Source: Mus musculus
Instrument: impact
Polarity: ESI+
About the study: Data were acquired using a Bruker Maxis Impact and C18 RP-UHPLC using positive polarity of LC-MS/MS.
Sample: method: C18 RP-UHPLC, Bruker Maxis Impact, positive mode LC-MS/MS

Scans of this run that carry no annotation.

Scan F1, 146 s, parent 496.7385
122.0549 10
136.0703 10
152.0646 18
154.0800 14
170.0745 22
175.1124 27
188.0847 66
198.1062 34
206.0946 9
216.1151 11
221.1202 53
222.1226 8
223.1352 8
226.1103 23
233.1198 36
251.1302 26
261.1137 13
269.1395 100
270.1434 17
286.1401 16
287.1491 19
297.1325 8
330.6653 12
366.1642 11
383.1904 54
384.1931 12
400.2159 59
401.2187 13

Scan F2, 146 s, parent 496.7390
122.0554 13
136.0705 11
152.0648 21
154.0802 16
170.0749 24
175.1124 30
188.0847 79
198.1064 39
206.0947 10
216.1151 10
221.1204 63
222.1230 10
226.1107 24
233.1198 38
243.1358 8
251.1304 30
261.1139 15
269.1399 100
270.1429 17
286.1403 19
287.1490 20
297.1339 9
330.6655 12
366.1657 11
383.1905 58
384.1938 12
400.2163 61
401.2188 13

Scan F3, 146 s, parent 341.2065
70.0632 21
84.0419 4
84.0781 17
110.0672 100
111.0697 9
115.0822 4
120.0763 17
129.0971 24
130.0811 18
139.1176 5
147.1068 22
155.0869 7
167.1115 4
168.1080 4
169.1270 6
217.1250 9
226.1165 10
226.1459 4
231.1163 5
240.1216 6
244.1567 30
245.1593 6
248.1413 6
249.1267 4
257.1511 4
258.1360 8
266.1515 8
313.1758 6

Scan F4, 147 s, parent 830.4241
175.1123 2
226.1107 2
233.1200 1
243.1370 1
261.1141 1
268.1559 1
286.1411 1
340.1868 1
358.1960 1
366.1648 1
383.1906 11
384.1936 2
400.2163 3
401.2184 1
546.2486 1
643.2979 3
644.2996 1
660.3228 2
661.3256 1
813.3992 1
830.4244 100

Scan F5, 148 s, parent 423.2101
84.0420 14
86.0936 76
101.0676 13
129.0971 11
131.1130 100
136.0704 50
152.1016 16
165.0487 23
169.1273 12
182.0748 53
197.1220 12
208.0891 37
212.1200 14
214.1475 10
225.1150 20
226.1111 14
230.1306 52
242.1412 21
247.0992 52
258.1366 11
264.1137 25
292.1188 90
293.1048 49
309.1692 16
310.1290 10
341.1385 10
372.2115 21
389.1567 10

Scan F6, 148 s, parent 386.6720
70.0629 9
91.0514 8
112.0833 3
115.0827 6
119.0453 13
123.0393 9
129.0974 8
136.0704 95
137.0740 9
138.0613 4
147.0382 8
150.0505 3
157.0928 10
165.0483 21
167.0765 3
182.0744 9
185.0881 14
192.0674 3
202.1126 5
209.0951 12
215.1322 6
227.1059 100
228.1089 13
244.1319 61
245.1342 7
275.1401 4
379.1960 26
380.1981 7

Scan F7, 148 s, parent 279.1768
70.0636 13
74.0577 3
84.0419 6
84.0785 25
86.0939 9
116.0663 32
120.0764 9
127.0820 2
129.0973 100
130.1019 7
136.0694 6
139.0812 2
141.0974 3
143.1078 2
152.1380 3
155.0765 4
155.1127 4
175.1108 2
183.1420 3
195.1036 3
210.1533 5
212.1317 6
226.1494 3
230.1409 11
248.1641 3
256.1546 5

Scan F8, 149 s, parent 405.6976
84.0778 9
86.0933 14
119.0447 14
120.0770 16
129.0977 31
136.0705 100
137.0731 10
143.1116 13
147.0382 11
147.0704 17
164.1009 28
171.1064 12
181.0919 10
194.1109 8
196.1269 17
210.1044 11
212.1212 30
230.1306 89
231.1339 15
233.1411 9
239.1409 9
240.1247 13
244.1202 39
244.1558 9
323.1858 64
324.1876 9
353.1952 14
371.2047 20

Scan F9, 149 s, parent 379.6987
84.0417 10
86.0936 31
87.0528 14
102.0514 18
116.0663 13
130.0921 9
136.0344 13
139.0447 13
155.1123 10
156.1072 12
157.0546 22
158.0867 21
166.0808 8
171.0703 11
173.1224 10
175.1127 100
181.0542 16
183.1069 12
199.0642 15
200.1322 26
209.0486 11
216.0903 18
226.0749 13
227.0584 12
244.0837 15
271.1669 24
288.1933 70
289.1970 10

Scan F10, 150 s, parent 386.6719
70.0631 9
91.0507 6
110.0668 4
112.0837 3
115.0821 5
119.0448 11
123.0397 8
129.0975 9
136.0701 100
137.0738 9
138.0601 4
147.0383 8
157.0913 8
165.0491 18
167.0759 3
182.0760 5
185.0873 8
202.1120 4
209.0951 10
215.1312 5
227.1059 94
228.1079 9
233.1164 3
244.1315 53
245.1345 6
275.1401 4
379.1964 25
380.2003 6

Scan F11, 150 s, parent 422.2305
84.0783 8
86.0938 11
115.0827 8
120.0756 7
129.0974 20
130.0815 10
131.1125 7
147.1080 9
169.1270 12
194.1103 8
198.1171 12
212.1211 25
226.1100 25
230.1310 100
231.1332 14
257.1517 11
258.1357 20
261.1513 10
264.1133 17
275.1626 9
292.1183 7
309.1707 28
337.1714 15
341.1368 9
372.2110 45
373.2137 11
388.2101 7
389.1573 8

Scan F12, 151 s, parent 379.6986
84.0415 11
86.0937 33
87.0523 14
88.0362 9
102.0511 20
116.0665 15
130.0920 10
136.0339 14
139.0448 16
155.1117 9
156.1073 12
157.0549 24
158.0863 25
166.0802 9
171.0698 12
175.1125 100
181.0543 15
183.1054 11
199.0637 17
200.1317 27
209.0482 12
216.0896 16
226.0742 12
227.0580 10
244.0832 12
271.1667 21
288.1929 66
289.1959 10

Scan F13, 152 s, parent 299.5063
70.0633 34
84.0417 32
84.0778 65
86.0936 21
125.0659 30
129.0978 26
130.0600 84
130.0806 32
132.0756 32
142.0602 15
144.0747 21
146.0539 17
147.1075 32
159.0856 100
170.0535 37
180.1063 12
181.0901 35
188.0632 21
191.1107 13
198.1205 21
208.1364 29
209.1212 50
226.1467 27
244.1566 28
248.1309 17
256.1352 27
265.1560 16
284.1292 15

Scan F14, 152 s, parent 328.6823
70.0630 24
84.0780 18
86.0936 18
98.0570 5
104.0493 21
110.0684 4
115.0820 4
120.0771 6
126.0500 8
127.0831 7
129.0968 20
130.0648 18
130.0787 18
136.0730 4
147.1075 38
155.0762 4
157.1279 11
175.0831 32
183.1436 4
195.1050 4
203.0779 11
209.1171 4
215.1300 14
226.1463 14
229.1458 8
240.1614 15
244.1567 100
245.1595 8

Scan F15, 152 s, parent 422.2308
70.0635 19
84.0778 18
116.0658 40
119.0438 16
120.0755 23
129.0975 39
130.0812 13
136.0704 100
147.0395 12
147.1067 14
161.0859 14
169.1268 28
171.0708 23
181.0902 12
198.0842 12
212.1212 20
226.1113 26
230.1301 90
246.1028 17
254.1409 13
257.1509 14
258.1364 16
264.1137 99
309.1711 17
337.1692 13
341.1390 41
372.2098 31
389.1575 33

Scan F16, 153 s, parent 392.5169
70.0636 21
84.0779 21
95.0565 7
104.0487 10
110.0668 36
120.0762 28
123.0500 9
129.0969 33
130.0813 23
147.1068 46
181.0899 17
188.0746 18
200.0753 7
202.0901 9
209.0836 9
216.0686 12
217.1256 26
218.0841 25
226.1469 16
236.0935 18
238.1095 7
244.1566 100
245.1174 14
245.1591 14
246.0780 8
254.1045 11
263.1299 10
264.0878 7

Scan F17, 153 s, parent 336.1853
70.0637 10
84.0414 7
84.0785 12
86.0932 10
110.0669 26
115.0497 6
117.0525 5
120.0761 8
129.0969 16
130.0590 22
130.0804 15
131.1135 7
132.0749 56
133.0778 6
142.0594 18
144.0745 12
147.1068 23
159.0855 79
160.0882 9
170.0534 100
171.0568 9
181.0900 10
187.0790 5
208.0984 9
225.0950 5
226.1474 6
244.1564 39
255.1410 5

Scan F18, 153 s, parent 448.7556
70.0634 36
84.0781 29
110.0665 36
120.0758 100
129.0971 43
130.0818 23
147.1071 39
183.1060 24
188.0759 16
192.0954 12
201.1156 61
209.1210 12
217.1250 22
218.0842 23
223.0997 24
225.1142 18
226.1452 18
229.1065 12
236.0943 14
244.1556 92
255.1249 15
256.1351 26
272.1662 14
279.1244 50
284.1290 25
322.1642 22
352.1747 21
355.1841 13

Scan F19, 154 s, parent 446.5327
70.0632 49
84.0777 38
110.0671 66
120.0761 61
129.0972 69
130.0811 25
136.0712 19
143.1119 16
147.1075 46
159.0857 16
188.0765 21
201.1146 25
217.1258 30
218.0844 27
223.0993 15
225.1173 20
226.1443 17
236.0952 21
244.1562 100
245.1575 17
254.1036 17
255.1252 16
256.1353 28
279.1237 54
284.1284 33
322.1652 34
352.1727 36
374.1674 16

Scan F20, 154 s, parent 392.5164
70.0633 30
84.0417 8
84.0779 21
104.0491 9
110.0671 39
120.0758 32
123.0510 9
129.0970 33
130.0807 26
147.1067 41
181.0906 25
188.0743 18
202.0900 8
207.1043 7
209.0842 11
216.0673 12
217.1256 26
218.0832 22
226.1455 14
236.0945 16
244.1563 100
245.1180 11
245.1596 14
246.0787 8
254.1041 7
263.1283 16
341.1683 7
374.1663 8

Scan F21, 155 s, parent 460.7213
86.0930 66
102.0505 24
110.0667 81
120.0765 19
126.0492 25
129.0982 19
132.0956 19
158.0882 21
165.0599 28
171.0709 30
175.1120 100
183.1060 45
187.1370 22
188.0956 52
195.0689 19
200.1318 40
211.0994 28
215.1304 28
216.0896 44
228.1253 60
231.1137 20
233.1415 45
271.1661 33
288.1924 50
329.1684 76
330.1546 33
401.2723 35
442.2540 19

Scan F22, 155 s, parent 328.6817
70.0633 32
84.0410 7
84.0779 20
86.0930 18
91.0515 7
104.0491 14
110.0671 12
119.0442 10
120.0757 14
126.0487 8
127.0816 10
129.0971 43
130.0635 15
130.0806 12
136.0698 100
147.1071 29
175.0824 17
183.1421 8
203.0775 8
216.1273 10
226.1094 10
226.1468 12
229.1454 91
230.1468 12
240.1621 7
244.1558 65
245.1597 9
258.1366 7

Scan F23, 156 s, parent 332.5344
70.0630 29
84.0414 8
84.0775 26
86.0932 8
115.0816 11
120.0762 9
129.0968 100
130.0817 15
130.0990 6
136.0703 17
137.0719 12
147.1070 11
181.1264 10
197.1582 6
198.1159 17
210.1522 12
216.1258 25
226.1102 14
239.1419 7
254.1414 18
256.1562 14
257.1501 21
258.1347 28
267.1606 9
270.1708 9
297.1800 16
315.1900 19
325.2086 7

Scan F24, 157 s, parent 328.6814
70.0630 17
84.0412 3
84.0777 7
86.0929 9
91.0510 9
104.0484 6
110.0662 8
119.0438 15
120.0757 10
127.0799 3
129.0967 15
130.0629 3
130.0791 4
136.0699 100
137.0732 8
146.0545 3
147.1069 8
169.1256 3
175.0829 6
176.1111 3
183.1417 4
197.1210 4
226.1116 4
226.1447 3
229.1454 66
230.1487 8
240.1604 3
244.1556 16

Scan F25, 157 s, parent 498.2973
84.0774 17
110.0669 18
115.0823 8
129.0970 100
130.1008 10
136.0685 13
147.1068 8
169.1273 11
170.0741 8
173.1209 7
188.0852 15
197.1209 8
198.1127 18
216.1252 27
226.1095 39
233.1184 8
257.1532 12
258.1355 15
269.1393 15
275.1612 12
297.1794 11
315.1901 15
337.1723 9
369.2329 8
372.2108 61
373.2137 18
397.2034 13
414.2292 9

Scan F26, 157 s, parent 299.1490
70.0630 5
84.0411 4
98.0560 3
103.0500 17
112.0821 8
115.0817 3
120.0756 100
121.0788 9
140.0758 4
157.1017 7
166.0794 5
185.0956 5
228.0929 4
245.1182 4
286.1398 3
287.1388 19
288.1417 3

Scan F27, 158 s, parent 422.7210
70.0630 13
72.0785 6
115.0817 9
120.0758 5
130.0806 10
136.0697 27
143.1117 37
171.1053 4
172.1012 8
189.1270 8
198.1151 10
226.1097 20
233.1191 48
234.1223 8
241.1087 9
261.1127 10
264.1131 6
266.1025 4
282.1450 17
283.1294 13
300.1543 22
301.1568 4
317.1803 10
380.1784 13
397.2042 42
398.2072 10
414.2300 100
415.2326 22

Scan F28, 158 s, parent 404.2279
70.0632 16
84.0776 19
86.0933 11
101.0665 7
105.0618 23
115.0815 20
129.0967 100
130.0805 11
130.0977 8
147.1067 12
169.1264 19
181.0530 10
197.1199 8
198.1154 33
199.0632 8
216.0895 31
216.1256 38
226.1098 42
239.1393 8
240.1251 9
257.1509 36
258.1347 46
275.1595 17
303.1180 11
315.1894 7
337.1729 18
372.2101 61
373.2119 11

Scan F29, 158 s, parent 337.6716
70.0623 13
84.0414 10
84.0782 18
86.0933 9
103.0500 21
110.0664 17
115.0817 7
116.0655 8
120.0752 100
121.0796 7
129.0970 67
130.0801 13
136.0701 28
147.1065 5
155.1139 5
171.0718 4
181.1266 6
187.1371 7
198.1137 7
203.0925 10
209.0824 5
226.1087 14
233.1175 6
241.1076 6
244.1557 5
282.1430 7
299.1982 5
300.1551 5

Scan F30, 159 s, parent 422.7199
70.0628 23
72.0782 9
115.0815 13
130.0803 13
136.0695 48
143.1112 44
172.1006 10
189.1265 10
198.1151 12
226.1091 24
233.1185 52
234.1215 8
241.1075 11
246.1087 9
247.0978 9
261.1117 11
264.1120 26
282.1437 22
283.1290 15
300.1537 25
317.1802 12
341.1354 10
380.1768 15
389.1546 11
397.2029 46
398.2055 10
414.2289 100
415.2319 24

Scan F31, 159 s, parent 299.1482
70.0631 4
84.0413 4
98.0565 2
103.0497 16
112.0816 9
115.0810 3
120.0753 100
121.0784 9
140.0756 4
157.1014 6
166.0785 4
185.0954 4
228.0911 4
245.1181 3
270.1116 2
286.1400 2
287.1378 17
288.1406 3

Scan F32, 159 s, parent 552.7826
150.0840 15
169.1262 35
182.1095 20
185.1568 19
197.1200 22
198.1090 20
212.1188 32
216.1137 50
226.1086 39
230.1289 23
234.1231 15
263.1643 52
265.1793 19
291.1575 32
293.1732 28
311.1835 46
321.1671 25
329.1931 17
337.1725 15
339.1770 16
372.2086 100
373.2112 21
429.7402 29
430.2413 17
450.2158 35
462.2158 21
480.2251 66
481.2286 18

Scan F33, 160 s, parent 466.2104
86.0932 22
87.0517 12
129.0962 7
136.0693 29
143.1111 100
144.1136 11
165.0477 17
169.1252 14
171.1051 29
182.0729 16
191.0722 8
198.1085 10
212.1191 12
216.0565 36
216.1137 16
226.1084 10
230.1287 8
237.0758 31
250.1079 9
258.1334 7
262.0595 32
263.0629 7
279.0861 17
286.1277 7
296.1100 11
311.1843 12
337.1738 8
372.2079 15

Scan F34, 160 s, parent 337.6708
70.0630 15
84.0775 12
86.0925 18
110.0667 26
116.0645 25
120.0751 100
129.0954 24
130.0593 34
136.0690 13
158.0849 18
172.0674 19
175.0786 28
175.1108 52
200.0605 21
203.0950 15
217.0855 13
227.0913 20
231.0886 14
233.1175 13
243.1377 19
244.1188 20
252.0861 13
258.1674 12
268.1297 21
269.1105 19
271.1294 16
286.1384 51
303.1643 56

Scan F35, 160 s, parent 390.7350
70.0626 19
72.0781 13
84.0772 6
86.0926 24
101.0662 5
115.0811 26
129.0595 6
129.0959 23
130.0800 11
147.1056 13
169.1255 48
170.1282 5
185.1561 38
186.1592 4
197.1193 15
198.1146 34
226.1081 59
227.1096 7
239.1393 9
240.1236 12
244.1180 8
257.1490 40
258.1332 60
259.1361 8
275.1588 28
337.1717 21
372.2077 100
373.2103 20

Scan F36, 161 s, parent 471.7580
70.0626 12
115.0810 13
129.0959 13
169.1256 39
180.0934 12
182.1088 11
185.1563 16
197.1194 16
198.1081 30
212.1182 43
216.1128 66
226.1082 45
230.1281 26
257.1487 15
258.1332 25
263.1629 22
265.1787 12
275.1595 19
291.1570 16
293.1725 14
311.1825 54
312.1852 11
321.1663 15
329.1924 13
337.1714 22
339.1763 21
372.2074 100
373.2104 22

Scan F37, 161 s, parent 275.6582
70.0623 14
72.0781 8
84.0775 5
86.0935 4
91.0498 14
103.0496 4
112.0812 20
115.0814 8
119.0434 16
120.0749 22
124.0802 4
129.0962 7
136.0690 100
137.0718 8
138.0594 4
140.0751 3
143.0741 8
157.1010 3
169.1254 4
180.0934 10
185.0944 25
188.0980 3
197.1186 9
222.1140 4
233.1178 5
239.1391 59
240.1420 6
256.1653 6

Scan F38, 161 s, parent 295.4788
70.0625 14
83.0566 6
84.0406 15
84.0770 27
86.0928 6
93.0402 6
95.0558 4
103.0490 11
110.0661 100
111.0687 7
120.0748 52
121.0771 5
129.0957 55
130.1003 4
136.0690 4
139.0783 3
166.0530 7
176.1100 33
178.1255 5
181.0513 9
207.1396 4
209.0818 8
223.1439 3
226.1071 14
233.1308 4
234.1125 4
235.1100 5
263.1266 6

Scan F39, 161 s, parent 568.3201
70.0628 4
115.0810 4
129.0955 3
147.1058 3
169.1257 10
197.1196 7
198.1143 12
216.1135 5
226.1082 33
227.1104 4
240.1220 3
244.1176 4
257.1490 8
258.1331 14
275.1584 13
281.1191 3
311.1289 3
323.1821 17
324.1843 3
337.1712 10
354.1980 3
355.1822 3
371.2002 4
372.2074 100
373.2097 21
471.2715 4
483.2042 4
568.3200 26

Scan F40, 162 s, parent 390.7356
70.0625 24
72.0781 17
84.0772 8
86.0927 31
101.0664 7
115.0810 32
129.0595 8
129.0959 28
130.0799 13
147.1056 16
169.1256 58
170.1284 6
185.1561 42
197.1192 16
198.1147 38
226.1080 64
227.1099 8
239.1392 12
240.1235 13
244.1176 9
257.1490 48
258.1333 70
259.1362 9
275.1589 30
337.1721 25
338.1742 5
372.2076 100
373.2106 20

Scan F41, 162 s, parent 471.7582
115.0809 12
129.0962 13
147.1058 10
150.0841 15
169.1257 24
180.0935 13
182.1091 9
197.1195 12
198.1075 29
212.1185 45
216.1129 64
226.1079 43
230.1284 23
257.1490 15
258.1333 26
263.1632 35
265.1783 10
275.1591 18
291.1571 24
293.1724 16
311.1829 48
312.1855 9
321.1660 16
329.1925 12
337.1718 22
339.1763 18
372.2076 100
373.2105 23

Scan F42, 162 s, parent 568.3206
70.0630 3
115.0816 5
147.1054 3
164.0999 3
169.1250 11
197.1192 7
198.1133 11
210.1019 5
216.1122 5
226.1086 32
227.1105 4
244.1172 4
257.1487 9
258.1330 16
275.1581 13
281.1188 3
311.1270 3
323.1820 35
324.1865 7
337.1712 8
353.1927 7
354.1969 3
371.2003 10
372.2074 100
373.2100 22
389.2106 4
471.2733 4
568.3192 25

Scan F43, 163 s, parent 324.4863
70.0628 3
83.0568 3
86.0930 4
93.0409 3
103.0497 8
110.0664 100
111.0692 6
120.0754 56
121.0782 5
138.0602 3
162.0951 9
166.0541 12
166.0786 7
189.1037 2
191.1205 3
207.1149 40
208.1179 4
217.0990 16
218.1006 2
223.1459 3
234.1242 3
235.1088 50
236.1119 6
263.1032 2
290.1425 3

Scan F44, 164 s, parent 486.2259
86.0931 4
110.0663 85
111.0694 5
120.0753 6
138.0599 4
162.0951 6
166.0537 20
166.0780 9
207.1146 41
208.1177 6
217.0986 9
221.1126 3
223.1458 9
235.1087 100
236.1115 14
251.1395 8
253.1077 8
263.1021 3
290.1410 12
304.1367 5
326.1583 6
348.1885 6
354.1523 59
355.1549 14
372.1627 15
373.1651 4
441.2178 6
469.2115 8

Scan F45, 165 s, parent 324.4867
70.0629 6
83.0572 3
86.0930 7
93.0411 3
103.0499 8
110.0666 100
111.0690 6
120.0755 55
121.0784 5
136.0696 13
138.0601 3
158.0850 2
162.0952 9
166.0540 12
166.0785 8
175.1113 6
189.1047 2
191.1206 3
207.1149 37
208.1178 4
217.0987 15
223.1457 2
233.1188 5
234.1247 3
235.1093 48
236.1117 6
257.1496 3
274.1758 2

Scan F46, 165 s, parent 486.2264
86.0930 6
110.0664 92
111.0694 5
120.0753 8
138.0592 4
162.0947 6
166.0538 18
166.0786 9
173.1212 3
207.1149 44
208.1178 5
217.0990 9
223.1462 9
234.1246 3
235.1091 100
236.1124 14
251.1393 10
253.1081 8
290.1413 11
304.1359 4
326.1606 6
348.1885 6
354.1525 60
355.1561 12
372.1624 14
373.1645 4
441.2192 7
469.2116 7

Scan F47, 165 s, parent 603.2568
70.0632 9
86.0926 4
130.0441 13
147.0699 56
148.0716 3
153.0588 3
171.0689 21
183.1076 3
183.1414 100
184.1448 13
211.1349 48
212.1374 6
219.0704 34
220.0714 4
228.1252 3
235.1075 3
247.0643 28
260.1493 31
261.1537 5
339.1899 3
340.1726 3
344.1135 23
344.6837 3
345.1167 5
357.1992 81
358.2013 17
457.1929 4
600.2927 3

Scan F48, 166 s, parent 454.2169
70.0630 9
84.0413 10
102.0506 8
110.0665 53
115.0816 12
118.0810 11
120.0754 8
155.0860 35
183.1050 21
186.0804 14
226.1091 18
229.1086 22
230.1162 8
231.1031 7
248.1042 7
249.0879 20
266.1138 64
267.1171 10
288.0975 14
299.1591 9
305.1234 28
323.1330 66
324.1356 12
373.1827 7
408.2189 49
409.2217 12
436.2129 100
437.2155 25

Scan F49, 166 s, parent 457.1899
70.0629 10
84.0412 12
102.0505 9
110.0664 63
115.0816 14
118.0811 12
120.0752 9
155.0860 41
183.1051 24
186.0803 15
226.1091 18
229.1085 22
230.1167 9
231.1037 8
248.1036 9
249.0879 23
266.1136 71
267.1164 13
288.0973 17
299.1591 10
305.1233 32
323.1330 71
324.1353 14
373.1832 8
408.2190 52
409.2214 14
436.2129 100
437.2155 31

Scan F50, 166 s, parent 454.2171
70.0629 10
84.0412 13
102.0508 9
110.0665 65
115.0815 14
118.0813 13
155.0860 42
183.1051 23
186.0798 15
198.1154 6
226.1088 19
229.1087 23
248.1037 8
249.0879 23
266.1136 71
267.1165 11
288.0973 16
299.1592 11
305.1230 31
306.1196 6
310.1265 7
323.1329 70
324.1356 14
373.1829 8
408.2187 50
409.2213 12
436.2125 100
437.2153 26

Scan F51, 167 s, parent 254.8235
70.0627 4
84.0777 53
85.0806 2
86.0930 22
87.0519 3
88.0359 6
91.0509 10
93.0410 3
103.0496 17
110.0664 41
120.0753 100
121.0784 9
129.0965 40
130.0592 18
130.0797 12
139.0803 3
141.0961 3
144.0745 6
147.1055 6
172.0680 9
175.0787 9
182.0511 3
200.0627 3
205.1232 3
217.0893 3
234.1132 3
235.1091 4
243.1397 3
